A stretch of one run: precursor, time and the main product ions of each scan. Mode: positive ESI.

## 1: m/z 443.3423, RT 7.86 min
strong (>30%): 151.111 159.110 171.068 189.003 197.053 260.169 277.250 339.143 341.254 343.072 400.211 401.224 414.281 426.333 427.345 440.183 441.255 441.341

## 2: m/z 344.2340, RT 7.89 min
strong (>30%): 304.261 305.264
medium (5-30%): 90.063 101.061 137.098 139.074 141.064 149.097 159.117 165.087 167.037 185.135 187.150 190.135 210.092 216.137 217.119 219.144 226.141 255.055 263.165 281.185 295.144 299.188 309.319 327.222 328.229 342.199

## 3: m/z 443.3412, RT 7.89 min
strong (>30%): 123.114 147.113 158.959 179.066 219.020 248.160 255.096 272.820 273.216 286.250 291.187 322.667 327.195 338.216 340.143 343.229 343.280 347.206 361.242 363.124 388.132 391.677 408.034 412.840
medium (5-30%): 441.344

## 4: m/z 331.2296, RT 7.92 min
strong (>30%): 109.088 119.092 125.098 132.960 135.117 137.137 159.115 169.099 173.128 186.133 197.125 209.123 223.178 237.217 255.188 265.200 272.042 283.218 283.287 292.217 292.268 301.247 302.267 319.258 329.247
medium (5-30%): 131.086 266.194

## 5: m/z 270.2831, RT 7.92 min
strong (>30%): 200.203 268.265
medium (5-30%): 144.051 185.170 189.159 201.202 229.231

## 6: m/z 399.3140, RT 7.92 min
strong (>30%): 304.261
medium (5-30%): 122.060 122.098 129.056 179.135 188.006 246.279 271.035 283.278 327.159 367.174 397.179

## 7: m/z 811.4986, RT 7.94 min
strong (>30%): 373.112 469.276 541.291 653.386 654.393 707.427 777.474
medium (5-30%): 185.041 277.213 301.089 304.264 331.189 350.240 365.226 374.108 385.187 443.188 470.279 471.221 499.253 528.284 542.301 583.349 612.374 627.362 641.380 642.385 655.397 708.440 747.436 765.447 778.468 794.460 795.487 796.026 809.482

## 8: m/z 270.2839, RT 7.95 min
strong (>30%): 200.200 202.017 229.171 237.182 268.262

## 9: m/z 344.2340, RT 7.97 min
strong (>30%): 304.261
medium (5-30%): 305.263 344.230
weak (<5%): 306.264

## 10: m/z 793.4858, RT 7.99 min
strong (>30%): 313.270 335.240 469.280 666.309 666.378 667.374 680.392 681.406 749.432 750.462
medium (5-30%): 107.086 109.103 165.088 177.151 227.058 233.196 260.144 263.129 274.187 279.160 286.239 299.200 303.176 369.249 385.190 439.341 452.348 463.352 467.406 490.586 497.252 509.258 598.474 628.457 691.496 722.351

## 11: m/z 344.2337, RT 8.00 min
strong (>30%): 304.261
medium (5-30%): 149.102 175.085 193.064 240.245 274.185 283.285 305.263 321.179 342.240
weak (<5%): 105.068 132.099 147.119 177.095 179.047 197.131 198.139 199.120 208.132 221.138 223.120 259.108 275.190 299.200 303.193 306.268 328.237 342.270

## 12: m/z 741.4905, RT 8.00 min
strong (>30%): 614.380 615.378 739.438
medium (5-30%): 157.083 165.121 216.926 222.125 226.174 273.173 293.137 294.174 319.138 329.150 361.233 385.241 398.161 399.238 404.256 406.284 417.204 420.361 428.253 452.670 470.274 473.995 485.363 487.295 517.328 519.301 535.407 559.458 612.377 616.364 616.396 673.417 737.457

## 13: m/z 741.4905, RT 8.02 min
strong (>30%): 614.376 615.381
medium (5-30%): 107.081 213.091 234.112 255.167 276.155 277.168 280.158 290.170 305.241 317.086 324.365 347.221 349.231 361.208 367.240 439.337 455.324 461.324 469.270 504.280 516.325 517.323 557.419 559.434 560.381 574.352 615.546 616.382 617.371 627.416 698.852 738.474 739.347 739.437

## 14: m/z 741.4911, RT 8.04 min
strong (>30%): 614.377
medium (5-30%): 234.111 276.159 285.244 615.381 616.383 627.405
weak (<5%): 252.118 290.174 361.210 517.323 577.464 720.502

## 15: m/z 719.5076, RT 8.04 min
strong (>30%): 100.116 107.052 110.034 128.063 143.089 157.103 171.113 194.119 208.170 212.127 217.119 223.060 225.161 228.162 242.178 251.167 255.180 311.238 339.227 340.229 344.225 357.240 437.309 451.307 466.313 470.315 484.333 491.292 496.113 546.392 559.430 564.385 653.357 691.072 691.504 716.319

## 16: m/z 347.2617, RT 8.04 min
strong (>30%): 304.259 347.257
medium (5-30%): 129.076 135.164 159.080 186.153 195.102 220.139 227.184 276.277 285.174 300.189 305.265 306.272 345.236

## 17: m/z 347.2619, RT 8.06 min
strong (>30%): 304.264 305.263 345.197 345.239
medium (5-30%): 109.101 137.101 141.074 174.128 213.112 221.064 228.873 233.227 264.160 281.135 303.190 303.263 306.268 341.248

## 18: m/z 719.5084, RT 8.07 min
strong (>30%): 100.114 146.118 184.130 194.117 208.171 212.128 213.133 228.161 242.177 243.175 285.244 311.232 321.213 339.224 381.275 484.343
medium (5-30%): 109.100 152.144 193.189 243.139 264.205 311.874 323.232 396.269 404.437 415.227 466.329 468.181 478.326 485.353 495.336 543.414 592.390 708.298 709.247 717.445

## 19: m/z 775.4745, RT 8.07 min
strong (>30%): 648.362
medium (5-30%): 132.986 135.118 179.074 184.076 199.107 219.977 255.186 268.094 270.106 276.159 285.247 286.102 335.190 341.266 379.048 379.222 390.195 395.193 404.245 413.203 419.244 430.929 441.138 491.760 494.603 509.281 551.310 608.365 616.957 649.370 650.373 661.385 685.522 748.474 754.496

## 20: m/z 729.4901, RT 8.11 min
strong (>30%): 201.088 220.097 234.106 278.212 365.209 371.700 408.171 602.372 603.392 616.389 617.401
medium (5-30%): 191.072 226.946 230.033 242.167 260.927 283.144 305.202 315.062 338.246 338.886 347.261 361.416 362.923 366.195 406.183 406.331 407.185 437.215 475.225 506.346 564.439 618.389 670.367 727.442

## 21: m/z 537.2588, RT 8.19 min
strong (>30%): 221.115 223.090 243.874 262.045 282.284 283.181 286.250 323.892 331.153 351.250 355.268 375.247 384.280 411.197 421.202 422.203 422.825 435.190 435.226 436.222 437.233 451.194 464.222 470.241 477.276 480.198 480.229 481.224 481.264 509.246 510.257 511.256 513.268 534.919 535.244 535.333

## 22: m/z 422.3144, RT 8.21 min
strong (>30%): 99.063 166.125 167.032 183.067 201.083 213.178 240.146 251.214 277.231 295.124 309.239 325.114 340.674 343.033 357.154 358.313 419.277 420.744

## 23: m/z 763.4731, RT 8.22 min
strong (>30%): 422.307 423.308
medium (5-30%): 358.308 424.307 763.464
weak (<5%): 363.248 420.952 425.304 492.899 636.361 637.363 693.475

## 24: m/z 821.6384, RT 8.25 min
strong (>30%): 422.306
medium (5-30%): 423.309 424.304 425.310
weak (<5%): 136.075 175.115 241.144 358.310 377.209 425.275

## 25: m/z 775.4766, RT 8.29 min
strong (>30%): 422.302 469.280 648.360 649.356
medium (5-30%): 224.095 227.123 254.083 257.195 260.147 268.087 285.242 321.213 329.152 331.924 379.321 387.258 393.238 395.179 410.248 423.315 430.953 440.467 447.289 460.224 480.175 538.261 551.275 551.823 562.280 606.322 612.488 618.408 711.620 771.421 772.515 773.492

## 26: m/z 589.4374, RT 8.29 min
strong (>30%): 179.116 188.099 189.042 213.058 223.113 229.077 237.133 246.992 260.927 269.160 285.244 300.095 306.267 322.778 323.203 331.152 351.260 375.227 379.391 406.728 414.743 422.762 428.363 551.290

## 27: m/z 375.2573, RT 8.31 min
strong (>30%): 107.048 109.101 111.114 158.115 162.104 167.094 175.112 193.100 201.138 205.100 208.948 210.063 215.092 221.079 224.125 224.167 233.196 247.136 263.122 277.177 289.174 294.185 299.197 307.220 310.139 311.199 331.222 333.163 334.068 344.228 347.248 358.313 361.216 362.159 373.215 373.276

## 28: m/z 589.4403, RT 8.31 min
strong (>30%): 125.132 139.142 167.181 207.108 213.059 250.058 251.173 274.177 291.103 299.183 304.261 307.227 308.222 309.271 379.388 387.240 415.409 415.446 419.076 434.333 464.137 547.183 555.834 582.278 586.459 587.363

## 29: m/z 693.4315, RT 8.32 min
strong (>30%): 111.114 135.087 148.069 149.100 186.101 189.122 235.130 269.174 294.943 307.216 340.156 345.242 353.264 364.253 369.232 384.183 409.242 410.240 410.279 411.267 434.267 435.184 465.209 469.274 470.278 471.279 471.347 486.249 486.934 524.402 565.112 613.416 623.787 624.777 691.383 691.460

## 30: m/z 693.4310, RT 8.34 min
strong (>30%): 465.206 466.212 469.276
medium (5-30%): 107.929 111.118 127.039 141.060 147.113 157.173 166.125 168.938 171.117 211.207 220.939 226.951 277.224 288.920 303.243 305.171 307.232 365.301 375.247 378.129 410.307 412.295 413.132 417.342 435.258 447.286 470.276 512.316 531.357 532.385 573.379 578.255 671.656

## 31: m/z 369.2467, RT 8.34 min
strong (>30%): 107.083 147.075 159.120 182.981 185.046 194.194 198.071 202.040 222.080 233.123 237.109 287.120 325.764 329.247 335.258 336.268 345.159 349.242 350.269 353.244 353.304 367.196 367.274

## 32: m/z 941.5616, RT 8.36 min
strong (>30%): 347.093 348.108 363.092 395.237 463.137 479.138 547.237 631.329 633.285 659.276 703.352 704.348 705.350 732.378 745.394 759.405 803.431 813.449 923.541
medium (5-30%): 141.057 311.092 344.120 355.222 405.131 527.287 548.224 558.299 606.247 641.377 661.552 713.352 773.430 814.486 821.496 862.988 924.527

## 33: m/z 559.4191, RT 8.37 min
strong (>30%): 133.093 195.121 220.103 222.113 223.105 237.077 259.206 263.136 279.129 285.247 317.185 318.224 325.160 347.255 363.192 382.261 397.217 409.180 425.270 431.290 439.266 439.757 444.313 495.360 497.375 511.388 522.342 527.378 528.380 529.394 557.385
medium (5-30%): 131.085 205.121 345.239 369.243 448.191

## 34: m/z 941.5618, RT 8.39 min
strong (>30%): 347.100 631.326 703.349 759.419 774.428 813.461 815.441 855.470 895.500 896.508 897.504
medium (5-30%): 157.043 196.076 273.146 277.213 363.085 456.364 463.144 515.235 535.159 547.227 618.250 632.330 661.282 667.291 718.353 718.391 733.426 734.451 739.313 760.418 814.462 856.466 868.506 899.517 924.538

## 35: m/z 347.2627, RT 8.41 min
strong (>30%): 315.230 345.241
medium (5-30%): 316.232

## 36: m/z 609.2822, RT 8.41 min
strong (>30%): 462.200 476.224 477.226 478.228 485.227 486.211 487.223 499.212 500.224 503.244 504.250 505.208 505.254 513.219 515.243 517.224 518.232 521.255 522.247 531.235 532.238 536.245 542.218 549.257 550.256 551.258 559.227 560.241 563.275 591.258
medium (5-30%): 475.212 501.225 548.248 580.224 581.268 592.265

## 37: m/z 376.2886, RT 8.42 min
strong (>30%): 122.058 158.964 163.155 170.977 177.092 182.109 223.101 269.236 284.733 287.143 298.360 321.157 335.149

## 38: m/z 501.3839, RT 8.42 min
strong (>30%): 115.050 183.086 226.962 342.122 369.236 387.246 398.220 431.210 499.260 499.424

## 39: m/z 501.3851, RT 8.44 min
strong (>30%): 390.299
medium (5-30%): 109.101 152.104 199.101 226.117 226.963 233.229 234.227 247.215 353.683 362.297 369.243 391.301 414.266 436.193 439.341 467.780
weak (<5%): 107.086 158.972 173.134 237.198 330.285 339.217 363.307 392.307 498.314

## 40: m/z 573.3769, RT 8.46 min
strong (>30%): 178.135 178.986 228.055 238.130 271.176 286.136 303.224 309.113 319.120 343.929 369.234 377.382 390.293 483.904 540.341 571.370

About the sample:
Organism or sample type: Cyanobacteria
Mass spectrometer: maXis
Preparation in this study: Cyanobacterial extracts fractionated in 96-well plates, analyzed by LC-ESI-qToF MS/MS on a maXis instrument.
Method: LC-ESI-qToF MS/MS, maXis
Study: Cyanobacteria
